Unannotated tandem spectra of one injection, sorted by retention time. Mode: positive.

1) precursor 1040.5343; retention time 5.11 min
{"peaks": [[87.036, 157], [89.051, 460], [102.058, 144], [124.069, 238], [133.074, 1000], [146.080, 157], [166.075, 167], [177.096, 595], [221.117, 162], [448.101, 141]]}

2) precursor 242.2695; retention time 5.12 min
{"peaks": [[100.106, 238], [128.135, 37], [130.151, 97], [142.150, 1000], [143.154, 86], [184.195, 176], [185.199, 21], [186.210, 357], [187.214, 37], [242.270, 840]]}

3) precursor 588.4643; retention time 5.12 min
{"peaks": [[73.024, 281], [80.050, 204], [87.039, 215], [89.054, 803], [102.061, 435], [124.073, 406], [133.078, 1000], [146.085, 201], [155.090, 93], [177.101, 387]]}

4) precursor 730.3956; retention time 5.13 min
{"peaks": [[80.049, 129], [87.038, 152], [89.054, 566], [102.061, 276], [124.073, 379], [133.078, 1000], [144.068, 138], [146.085, 182], [166.080, 138], [177.102, 470]]}

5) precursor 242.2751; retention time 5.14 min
{"peaks": [[100.108, 263], [128.138, 36], [130.154, 81], [142.154, 1000], [143.158, 72], [184.199, 172], [185.203, 23], [186.215, 339], [187.217, 36], [242.275, 768]]}

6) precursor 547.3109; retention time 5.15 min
{"peaks": [[73.026, 338], [80.052, 208], [87.041, 187], [89.056, 907], [102.064, 410], [124.076, 398], [133.081, 1000], [146.088, 186], [177.106, 388], [221.130, 84]]}

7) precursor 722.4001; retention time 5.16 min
{"peaks": [[87.041, 153], [89.056, 649], [102.064, 273], [124.075, 370], [133.081, 1000], [144.072, 148], [146.089, 213], [166.083, 142], [177.106, 502], [221.131, 121]]}

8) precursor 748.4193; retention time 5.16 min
{"peaks": [[87.041, 183], [89.056, 574], [102.064, 293], [124.076, 283], [133.081, 1000], [144.072, 164], [146.088, 207], [155.094, 124], [166.083, 165], [177.105, 520]]}

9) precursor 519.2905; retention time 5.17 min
{"peaks": [[73.024, 142], [87.041, 94], [89.055, 269], [102.063, 123], [124.075, 129], [133.080, 320], [177.104, 111], [447.273, 666], [448.276, 142], [519.291, 1000]]}

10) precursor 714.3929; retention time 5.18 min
{"peaks": [[73.025, 161], [87.040, 167], [89.055, 591], [102.063, 316], [124.075, 364], [133.080, 1000], [144.071, 127], [146.087, 221], [177.104, 496], [221.128, 118]]}

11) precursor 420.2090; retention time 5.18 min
{"peaks": [[130.059, 157], [166.079, 314], [167.083, 27], [180.094, 108], [235.113, 20], [277.120, 24], [280.109, 32], [295.131, 1000], [296.134, 224], [297.140, 19]]}

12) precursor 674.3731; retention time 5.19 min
{"peaks": [[73.025, 176], [80.051, 153], [87.040, 144], [89.055, 642], [102.063, 381], [124.075, 401], [133.080, 1000], [146.087, 249], [166.082, 119], [177.104, 496]]}

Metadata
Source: Homo sapiens
Instrument: maXis
Preparation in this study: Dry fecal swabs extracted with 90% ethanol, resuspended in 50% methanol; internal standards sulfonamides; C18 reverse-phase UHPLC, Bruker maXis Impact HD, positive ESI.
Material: feces (swab extract)
Extract: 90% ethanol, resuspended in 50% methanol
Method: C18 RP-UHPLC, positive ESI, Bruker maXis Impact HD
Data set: feeding study
Keywords: human, fecal, swab wash test
